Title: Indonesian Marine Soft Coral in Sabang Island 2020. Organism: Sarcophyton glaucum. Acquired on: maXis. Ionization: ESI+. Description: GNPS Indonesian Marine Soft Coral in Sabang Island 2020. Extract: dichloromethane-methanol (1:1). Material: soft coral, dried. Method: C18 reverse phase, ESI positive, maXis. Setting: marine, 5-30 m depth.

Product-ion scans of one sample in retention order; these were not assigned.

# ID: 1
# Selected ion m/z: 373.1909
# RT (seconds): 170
M/Z, relative abundance
105.0433, 3
119.0610, 3
123.0549, 2
131.0613, 2
149.0368, 2
157.0799, 3
159.0568, 2
159.0969, 3
201.0703, 6
203.0868, 2
231.1189, 2
257.1037, 4
271.1163, 3
301.1625, 2
313.1307, 56
314.1339, 13
325.1323, 3
327.1480, 12
329.2021, 2
339.1470, 6
341.1647, 4
353.1624, 3
355.1778, 5
356.1867, 3
356.2514, 3
357.1938, 4
371.1740, 28
373.1902, 100

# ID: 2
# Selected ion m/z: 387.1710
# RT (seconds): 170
M/Z, relative abundance
149.0360, 6
203.0522, 5
215.0515, 100
216.0546, 11
229.0660, 3
247.1166, 7
287.1117, 4
341.1654, 3
355.1431, 29
356.1467, 5
357.1584, 7
371.1744, 4
385.1900, 24
387.1714, 9

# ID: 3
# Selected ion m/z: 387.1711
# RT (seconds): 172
M/Z, relative abundance
149.0379, 4
203.0522, 5
215.0507, 100
216.0553, 11
247.1158, 8
287.1120, 7
301.1316, 4
341.1657, 5
355.1430, 34
356.1449, 5
357.1555, 7
385.1915, 76
387.1736, 13

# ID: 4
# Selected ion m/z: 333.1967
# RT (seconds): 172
M/Z, relative abundance
81.0403, 39
93.0422, 53
105.0436, 98
107.0592, 51
119.0607, 100
121.0768, 71
131.0617, 82
133.0773, 63
135.0573, 95
143.0628, 75
145.0791, 88
147.0583, 49
147.0952, 54
149.0741, 83
151.0541, 44
155.0638, 43
157.0799, 83
159.0959, 73
161.0756, 61
169.0818, 42
171.0962, 60
173.0766, 51
175.0918, 52
177.0723, 64
183.0981, 40
185.1146, 47
197.1147, 48
199.0936, 37

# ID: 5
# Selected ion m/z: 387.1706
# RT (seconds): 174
M/Z, relative abundance
109.0386, 5
119.0590, 5
124.9666, 4
145.0830, 5
149.0368, 4
159.0609, 4
161.0748, 7
163.0554, 4
189.0697, 4
189.1071, 4
215.0524, 25
247.1157, 5
259.0758, 4
287.1154, 7
301.1281, 5
301.1650, 9
315.1411, 4
329.1636, 5
341.1662, 6
343.1850, 6
345.1649, 4
355.1423, 13
357.1539, 7
359.1815, 4
368.1851, 4
371.1744, 5
385.1912, 100
387.1710, 34

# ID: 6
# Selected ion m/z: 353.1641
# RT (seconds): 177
M/Z, relative abundance
93.0412, 16
95.0576, 12
105.0442, 19
107.0595, 18
109.0391, 16
119.0614, 19
121.0399, 10
121.0771, 12
123.0559, 14
131.0612, 16
133.0786, 22
135.0571, 11
137.0367, 19
137.0733, 13
143.0637, 12
145.0781, 21
147.0947, 12
149.0733, 17
155.0646, 11
157.0804, 16
159.0963, 18
161.0757, 18
169.0795, 15
171.0971, 14
173.0763, 10
173.1140, 10
175.0902, 11
353.1627, 100

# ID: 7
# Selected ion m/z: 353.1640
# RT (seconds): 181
M/Z, relative abundance
91.0259, 27
93.0420, 35
105.0438, 52
107.0601, 45
119.0596, 41
121.0765, 33
131.0628, 51
133.0439, 21
133.0763, 34
139.0523, 22
143.0640, 44
145.0789, 47
147.0574, 30
147.0957, 29
149.0740, 34
157.0803, 56
159.0574, 27
159.0950, 34
161.0759, 33
163.0906, 30
169.0822, 43
173.0770, 32
173.1123, 27
183.0963, 37
199.1313, 21
213.1097, 25
225.1465, 25
353.1620, 100

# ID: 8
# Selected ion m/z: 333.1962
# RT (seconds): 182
M/Z, relative abundance
93.0419, 39
95.0581, 40
105.0436, 77
107.0591, 74
119.0602, 98
121.0410, 38
121.0766, 68
123.0188, 37
131.0619, 79
133.0772, 67
135.0575, 48
143.0641, 73
145.0788, 79
147.0583, 46
147.0945, 54
149.0744, 61
157.0802, 60
159.0591, 47
159.0960, 64
161.0746, 100
163.0907, 40
165.0703, 49
169.0808, 56
171.0970, 58
173.1126, 48
175.0917, 52
177.0718, 41
195.0990, 38

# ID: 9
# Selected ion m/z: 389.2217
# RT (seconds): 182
M/Z, relative abundance
105.0440, 6
109.0751, 3
133.0779, 3
135.0563, 3
145.0794, 3
149.0739, 4
163.0535, 5
171.0968, 3
177.0674, 3
191.0851, 3
203.0517, 3
209.1134, 3
211.1324, 3
215.0529, 3
313.1314, 3
341.1671, 5
342.1710, 3
343.1750, 5
355.1411, 3
356.2484, 3
359.1770, 8
370.2648, 4
371.1733, 5
371.2112, 3
373.1890, 6
387.1692, 10
387.2064, 26
389.2228, 100

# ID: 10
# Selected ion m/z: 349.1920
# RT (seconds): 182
M/Z, relative abundance
93.0416, 55
95.0210, 41
105.0434, 85
107.0584, 49
109.0385, 58
119.0608, 97
121.0761, 67
123.0554, 50
131.0617, 86
133.0781, 100
135.0576, 76
137.0363, 45
143.0628, 47
145.0792, 89
147.0580, 66
147.0941, 57
149.0741, 77
157.0791, 49
159.0943, 80
161.0752, 62
163.0539, 42
163.0908, 48
165.0706, 49
169.0807, 49
173.0768, 65
175.0917, 50
177.0703, 52
197.1153, 58

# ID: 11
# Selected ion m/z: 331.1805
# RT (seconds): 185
M/Z, relative abundance
93.0417, 47
105.0435, 100
107.0595, 60
119.0605, 99
121.0768, 42
131.0616, 79
133.0779, 47
135.0571, 56
143.0631, 68
145.0790, 91
147.0587, 46
149.0736, 68
155.0646, 48
157.0803, 84
159.0960, 51
161.0752, 57
169.0807, 55
171.0967, 54
173.0765, 47
175.0924, 38
177.0717, 69
183.0983, 43
185.1139, 52
187.0930, 39
195.0984, 39
197.1144, 46
209.1153, 37
225.1116, 43

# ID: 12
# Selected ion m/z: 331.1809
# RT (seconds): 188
M/Z, relative abundance
93.0421, 56
105.0431, 100
107.0593, 89
109.0754, 51
117.0447, 39
119.0607, 100
121.0403, 41
121.0765, 68
129.0460, 39
131.0625, 64
133.0781, 82
135.0573, 92
143.0629, 65
145.0790, 91
147.0582, 50
147.0942, 40
149.0742, 59
155.0640, 46
157.0809, 89
159.0958, 61
161.0752, 58
163.0552, 58
169.0813, 73
171.0970, 54
173.0761, 56
175.0917, 62
177.0709, 70
183.0974, 55

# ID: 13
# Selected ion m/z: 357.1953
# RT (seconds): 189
M/Z, relative abundance
93.0415, 6
117.0439, 2
119.0603, 5
121.0409, 3
131.0620, 2
133.0793, 6
135.0569, 2
145.0799, 2
157.0795, 6
159.0947, 2
163.0519, 3
169.0800, 4
171.0968, 3
183.0962, 5
185.0767, 2
185.1128, 2
189.0835, 3
197.1125, 2
199.1285, 3
295.1920, 12
296.1948, 3
299.1505, 6
313.2024, 60
314.2077, 9
329.2061, 2
339.1821, 9
355.1800, 49
357.1958, 100

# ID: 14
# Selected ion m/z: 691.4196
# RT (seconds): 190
M/Z, relative abundance
313.2035, 20
314.2064, 4
341.1999, 4
353.1646, 3
355.1795, 29
356.1834, 7
357.1952, 100
358.1982, 22
359.2090, 14
361.2248, 3
375.2058, 16
376.2113, 3

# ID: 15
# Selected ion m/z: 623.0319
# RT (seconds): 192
M/Z, relative abundance
269.9257, 4
289.9297, 4
331.9456, 7
351.9508, 6
353.9473, 4
393.9629, 15
413.9705, 9
415.9675, 10
455.9825, 14
457.9793, 5
475.9887, 14
477.9854, 29
540.0046, 77
541.0048, 9
558.0154, 26
623.0317, 100

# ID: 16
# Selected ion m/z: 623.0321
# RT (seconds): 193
M/Z, relative abundance
289.9319, 5
290.9168, 4
331.9441, 9
351.9502, 5
393.9632, 17
413.9713, 10
415.9660, 11
455.9824, 14
457.9795, 5
475.9895, 16
477.9855, 30
478.9828, 4
540.0038, 77
541.0069, 10
558.0165, 25
623.0317, 100

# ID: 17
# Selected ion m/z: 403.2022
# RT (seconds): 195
M/Z, relative abundance
105.0433, 7
119.0628, 4
143.0629, 4
145.0797, 4
147.0935, 4
157.0799, 4
171.0993, 4
175.0920, 5
185.1113, 4
201.1099, 4
219.0832, 7
231.0821, 5
233.1389, 5
287.1117, 7
301.1673, 5
327.1845, 4
341.1991, 10
343.1783, 36
344.1841, 10
355.1760, 9
357.1595, 21
369.1570, 6
371.1735, 19
372.1804, 4
385.1943, 7
401.1874, 23
401.2213, 25
403.2025, 100

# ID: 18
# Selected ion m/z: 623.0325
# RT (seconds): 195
M/Z, relative abundance
289.9322, 4
331.9445, 10
351.9530, 5
393.9637, 15
413.9720, 11
415.9660, 10
455.9824, 13
457.9791, 5
475.9905, 15
477.9863, 30
540.0043, 75
541.0084, 8
558.0140, 24
623.0316, 100

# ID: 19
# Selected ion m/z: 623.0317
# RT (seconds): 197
M/Z, relative abundance
289.9326, 5
331.9440, 11
351.9513, 8
373.9585, 4
393.9637, 17
413.9701, 10
415.9662, 11
455.9822, 16
457.9803, 5
475.9906, 17
477.9858, 30
540.0040, 83
541.0067, 9
558.0143, 28
623.0314, 100

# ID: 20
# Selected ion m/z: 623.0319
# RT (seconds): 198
M/Z, relative abundance
289.9315, 4
331.9428, 8
351.9518, 5
393.9641, 14
413.9700, 8
415.9666, 9
455.9831, 14
457.9786, 5
475.9893, 13
477.9850, 26
540.0038, 79
541.0065, 8
558.0145, 25
623.0314, 100

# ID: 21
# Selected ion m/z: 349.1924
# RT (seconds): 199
M/Z, relative abundance
91.0260, 48
93.0413, 59
105.0436, 66
107.0590, 62
109.0386, 59
119.0607, 100
121.0395, 71
123.0561, 41
131.0614, 71
133.0774, 73
135.0566, 84
143.0636, 56
145.0790, 93
147.0581, 68
149.0744, 72
157.0796, 65
159.0598, 42
159.0964, 94
161.0747, 71
163.0549, 40
165.0706, 57
169.0804, 46
171.0971, 54
175.0922, 71
177.0716, 47
181.0806, 42
187.0928, 42
211.1319, 51

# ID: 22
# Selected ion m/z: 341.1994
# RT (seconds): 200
M/Z, relative abundance
81.0400, 1
93.0415, 2
95.0217, 1
105.0441, 2
107.0593, 1
119.0606, 2
130.0525, 1
133.0786, 2
143.0618, 1
144.0705, 1
147.0928, 2
149.0755, 2
157.0811, 2
159.0601, 1
159.0951, 2
161.0755, 1
161.1147, 1
169.0791, 1
171.0964, 1
175.0926, 1
183.0996, 2
185.1139, 2
195.0960, 1
197.1137, 1
285.1323, 2
325.2026, 2
339.1834, 2
341.1993, 100

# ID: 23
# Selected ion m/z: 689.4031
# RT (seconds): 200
M/Z, relative abundance
339.1846, 5
341.1996, 100
342.2032, 20
343.2138, 9
355.1794, 12
357.1956, 16
358.1982, 4
369.1601, 3
371.1752, 6
373.1902, 8

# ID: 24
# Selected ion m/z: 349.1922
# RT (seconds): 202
M/Z, relative abundance
91.0267, 48
93.0421, 42
105.0441, 69
107.0588, 73
109.0384, 52
119.0604, 100
121.0399, 64
121.0767, 64
123.0555, 39
131.0621, 84
133.0780, 83
135.0565, 82
137.0726, 37
143.0631, 73
145.0790, 79
147.0584, 77
147.0947, 46
149.0741, 65
157.0797, 81
159.0952, 87
161.0755, 79
165.0705, 88
169.0809, 57
171.0974, 68
175.0924, 47
177.0720, 52
183.0972, 47
239.1283, 38

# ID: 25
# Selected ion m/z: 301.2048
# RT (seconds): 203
M/Z, relative abundance
93.0419, 68
95.0213, 64
95.0580, 31
105.0431, 81
107.0592, 57
109.0388, 29
109.0753, 31
119.0603, 64
121.0768, 72
131.0621, 66
133.0780, 62
135.0933, 32
143.0639, 53
145.0791, 100
147.0943, 56
149.0737, 47
157.0793, 71
159.0962, 89
161.0753, 49
161.1115, 29
163.0914, 37
169.0819, 29
171.0964, 37
173.1123, 34
175.0919, 39
185.1140, 41
187.1290, 33
227.1651, 34

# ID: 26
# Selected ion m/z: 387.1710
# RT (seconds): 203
M/Z, relative abundance
287.1146, 6
299.1132, 32
300.1180, 4
313.1311, 7
353.1634, 12
354.1689, 4
357.1584, 10
371.1779, 5
385.1912, 100

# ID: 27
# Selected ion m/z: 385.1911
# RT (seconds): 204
M/Z, relative abundance
91.0275, 1
105.0436, 1
107.0590, 1
109.0401, 1
119.0581, 1
121.0766, 1
131.0604, 1
133.0790, 1
143.0613, 1
147.0959, 1
157.0817, 1
163.0540, 1
165.0720, 1
169.0824, 1
173.0380, 1
213.0710, 1
287.1147, 2
299.1137, 9
300.1165, 1
311.1511, 1
313.1309, 3
327.1481, 2
341.1649, 1
353.1637, 17
354.1667, 2
359.1820, 1
383.1770, 1
385.1909, 100

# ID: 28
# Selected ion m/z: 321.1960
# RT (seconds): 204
M/Z, relative abundance
91.0259, 3
93.0420, 4
95.0581, 3
105.0434, 15
107.0593, 29
109.0751, 7
119.0607, 8
121.0759, 3
125.0351, 5
125.0718, 13
131.0621, 4
133.0773, 7
135.0567, 5
143.0636, 3
145.0791, 8
153.0695, 100
154.0726, 8
157.0794, 3
159.0955, 5
181.0671, 5

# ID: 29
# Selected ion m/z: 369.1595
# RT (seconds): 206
M/Z, relative abundance
81.0403, 5
105.0443, 11
107.0589, 5
119.0614, 10
121.0405, 8
121.0753, 6
131.0602, 5
133.0742, 8
135.0566, 7
137.0727, 6
145.0786, 8
147.0956, 8
149.0717, 8
151.0514, 7
157.0794, 8
159.0957, 9
161.0759, 8
165.0688, 5
171.0970, 5
173.0779, 5
177.1114, 5
189.0692, 5
191.0910, 5
197.1155, 5
210.1166, 5
297.1344, 5
333.1567, 6
369.1590, 100

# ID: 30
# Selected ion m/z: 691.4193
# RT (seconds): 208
M/Z, relative abundance
325.1665, 3
339.1829, 12
340.1905, 3
341.1992, 5
343.1785, 8
343.2141, 11
355.1792, 51
356.1829, 13
357.1951, 100
358.1988, 24
359.2093, 16
360.2131, 3
373.1918, 5
375.2421, 4

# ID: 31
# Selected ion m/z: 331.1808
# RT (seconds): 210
M/Z, relative abundance
91.0263, 44
93.0428, 67
95.0581, 49
105.0439, 86
107.0592, 70
109.0387, 49
117.0446, 39
119.0605, 100
121.0764, 61
131.0622, 73
133.0778, 75
135.0567, 63
143.0627, 63
145.0793, 97
147.0581, 56
147.0946, 44
149.0742, 72
155.0642, 38
157.0797, 78
159.0958, 48
161.0757, 69
163.0553, 44
169.0806, 45
171.0966, 53
173.0764, 61
173.1132, 38
175.0925, 46
177.0705, 58

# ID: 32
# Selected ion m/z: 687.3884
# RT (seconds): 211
M/Z, relative abundance
353.1643, 4
355.1795, 82
356.1830, 18
357.1950, 100
358.1989, 16
373.1908, 5

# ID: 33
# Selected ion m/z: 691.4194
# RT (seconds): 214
M/Z, relative abundance
341.1992, 7
343.2151, 34
344.2190, 8
345.2305, 3
355.1788, 22
356.1828, 7
357.1952, 100
358.1987, 24
359.2074, 6
371.1749, 3
373.1905, 8

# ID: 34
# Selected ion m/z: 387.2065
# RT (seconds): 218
M/Z, relative abundance
93.0438, 4
107.0593, 6
119.0616, 6
121.0403, 4
133.0422, 4
141.0453, 5
159.0954, 6
165.0747, 4
185.1178, 4
287.1149, 9
299.1489, 4
313.1700, 4
315.1872, 4
327.1447, 10
329.1664, 6
341.1667, 7
343.1778, 19
344.1855, 4
353.1672, 8
355.1783, 34
356.1805, 11
357.1903, 4
359.1857, 6
369.1992, 5
371.1747, 9
371.2104, 6
385.1911, 74
387.2072, 100

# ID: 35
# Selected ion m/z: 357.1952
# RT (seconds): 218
M/Z, relative abundance
91.0261, 3
93.0405, 4
105.0434, 4
107.0569, 2
117.0441, 2
119.0601, 2
131.0609, 3
133.0772, 3
145.0795, 3
147.0581, 2
149.0753, 2
157.0799, 2
159.0955, 3
161.0748, 3
171.0966, 2
173.0757, 2
173.1125, 2
175.0912, 2
183.0962, 3
187.0915, 2
189.1093, 2
195.0988, 3
209.1152, 2
283.1562, 2
325.1653, 2
339.1828, 4
355.1801, 51
357.1952, 100

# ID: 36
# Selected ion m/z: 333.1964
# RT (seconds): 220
M/Z, relative abundance
91.0265, 47
93.0419, 48
95.0577, 39
105.0435, 95
107.0594, 93
109.0388, 65
119.0605, 94
121.0768, 59
131.0614, 94
133.0780, 83
135.0567, 46
143.0631, 69
145.0789, 100
147.0584, 46
147.0947, 50
149.0744, 64
157.0797, 81
159.0588, 42
159.0953, 90
161.0749, 65
169.0808, 48
171.0964, 57
173.0763, 49
173.1120, 41
175.0914, 44
183.0969, 54
185.1133, 50
187.0938, 53

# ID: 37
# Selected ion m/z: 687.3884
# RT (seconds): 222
M/Z, relative abundance
311.1512, 12
339.1843, 3
353.1641, 10
355.1796, 100
356.1829, 22
357.1948, 64
358.1984, 10

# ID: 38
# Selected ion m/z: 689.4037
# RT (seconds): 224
M/Z, relative abundance
311.1519, 11
339.1843, 7
340.1904, 4
341.1992, 5
343.2142, 3
353.1636, 28
354.1679, 9
355.1794, 54
356.1830, 11
357.1952, 100
358.1988, 20
359.2097, 10
371.1772, 6
371.2112, 4
373.1900, 4

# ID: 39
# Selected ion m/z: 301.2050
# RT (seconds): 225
M/Z, relative abundance
93.0411, 49
95.0220, 47
95.0571, 36
105.0432, 80
107.0588, 94
109.0383, 35
109.0746, 39
119.0604, 82
121.0767, 79
131.0616, 71
133.0778, 97
135.0575, 35
143.0630, 55
145.0790, 100
147.0947, 51
149.0739, 53
157.0798, 62
159.0952, 87
161.0744, 54
161.1121, 32
163.0916, 45
171.0965, 62
173.1131, 43
175.0925, 71
183.0976, 46
185.1125, 56
197.1144, 40
227.1636, 33

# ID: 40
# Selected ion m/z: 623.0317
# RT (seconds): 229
M/Z, relative abundance
289.9319, 4
331.9437, 9
351.9517, 6
353.9471, 4
393.9639, 16
413.9708, 11
415.9669, 12
455.9826, 15
457.9780, 4
475.9897, 19
477.9853, 32
540.0039, 83
541.0078, 9
558.0158, 25
623.0315, 100

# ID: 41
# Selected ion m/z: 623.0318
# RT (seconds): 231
M/Z, relative abundance
289.9317, 5
331.9456, 7
351.9523, 6
393.9632, 13
413.9692, 10
415.9666, 9
455.9827, 14
457.9780, 4
475.9894, 16
477.9863, 30
540.0038, 77
541.0069, 10
558.0146, 24
623.0320, 100

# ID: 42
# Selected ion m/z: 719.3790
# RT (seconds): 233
M/Z, relative abundance
188.0262, 8
202.0430, 17
245.0641, 6
257.0649, 11
311.1512, 33
312.1556, 7
325.1312, 5
329.1631, 6
339.1479, 22
340.1515, 5
353.1641, 28
354.1712, 42
355.1769, 17
356.1819, 3
357.1945, 10
369.1595, 9
369.1945, 5
371.1755, 100
372.1793, 26
373.1907, 22
374.1945, 4
375.2053, 3
375.2430, 5
387.2071, 23
388.2109, 5
401.2231, 4

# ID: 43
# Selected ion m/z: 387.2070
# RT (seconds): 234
M/Z, relative abundance
124.9967, 22
285.1703, 75
286.1740, 11
327.1833, 4
387.2066, 100

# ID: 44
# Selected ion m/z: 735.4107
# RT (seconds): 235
M/Z, relative abundance
285.1711, 14
286.1738, 3
355.1787, 4
357.1956, 8
359.2122, 6
369.1592, 4
369.1927, 3
371.1753, 15
372.1786, 4
373.1915, 18
375.2066, 5
375.2427, 12
385.1912, 5
387.2071, 100
388.2104, 23
389.1426, 5
389.2158, 5
403.2053, 4

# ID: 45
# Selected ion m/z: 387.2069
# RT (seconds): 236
M/Z, relative abundance
124.9964, 20
285.1705, 68
286.1726, 10
327.1837, 5
355.1766, 3
385.1913, 13
387.2068, 100

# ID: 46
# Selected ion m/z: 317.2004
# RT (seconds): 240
M/Z, relative abundance
93.0422, 68
105.0433, 98
107.0587, 92
109.0387, 60
109.0746, 47
119.0603, 91
121.0767, 70
123.0554, 42
131.0619, 88
133.0774, 100
135.0577, 85
143.0631, 75
145.0791, 97
147.0584, 53
147.0949, 50
149.0740, 86
157.0802, 82
159.0961, 61
161.0750, 80
163.0909, 43
169.0807, 54
171.0966, 72
173.1131, 42
175.0918, 76
177.0719, 60
183.0976, 46
185.1140, 41
197.1142, 50

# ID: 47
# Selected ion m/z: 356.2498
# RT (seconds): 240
M/Z, relative abundance
91.0260, 67
95.0212, 35
105.0434, 82
107.0610, 100
119.0613, 58
131.0627, 94
133.0775, 35
135.0536, 36
135.0958, 39
143.0643, 59
145.0794, 79
149.0749, 83
153.0669, 37
155.0689, 37
157.0807, 93
159.0958, 95
161.0737, 59
171.0959, 87
173.0738, 38
187.1284, 39
195.0145, 40
199.0936, 50
199.1329, 44
203.0853, 49
211.1324, 49
225.0304, 35
327.1843, 39
339.1797, 36

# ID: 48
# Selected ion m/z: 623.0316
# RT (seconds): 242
M/Z, relative abundance
289.9309, 5
290.9158, 4
331.9449, 8
351.9514, 6
353.9456, 4
393.9643, 17
413.9706, 10
415.9663, 10
455.9832, 14
457.9789, 5
475.9900, 16
477.9847, 29
540.0038, 82
541.0056, 9
558.0147, 27
623.0317, 100

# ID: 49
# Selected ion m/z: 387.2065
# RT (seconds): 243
M/Z, relative abundance
93.0420, 4
107.0607, 3
119.0622, 4
121.0774, 3
124.9964, 16
143.0634, 3
145.0771, 4
156.0720, 3
161.1111, 3
285.1705, 80
286.1726, 13
287.1175, 3
299.1145, 7
327.1824, 4
341.1638, 3
355.1783, 9
369.1943, 3
385.1895, 13
385.2234, 5
387.2069, 100

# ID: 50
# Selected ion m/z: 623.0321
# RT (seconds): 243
M/Z, relative abundance
289.9320, 6
331.9437, 8
351.9528, 7
353.9487, 4
393.9639, 15
413.9712, 11
415.9654, 12
455.9827, 15
457.9799, 6
475.9899, 16
477.9863, 30
478.9860, 4
540.0040, 80
541.0060, 9
558.0162, 28
623.0319, 100

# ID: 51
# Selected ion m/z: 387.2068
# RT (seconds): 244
M/Z, relative abundance
124.9966, 24
285.1703, 93
286.1742, 14
299.1142, 4
327.1825, 3
385.1904, 4
387.2069, 100
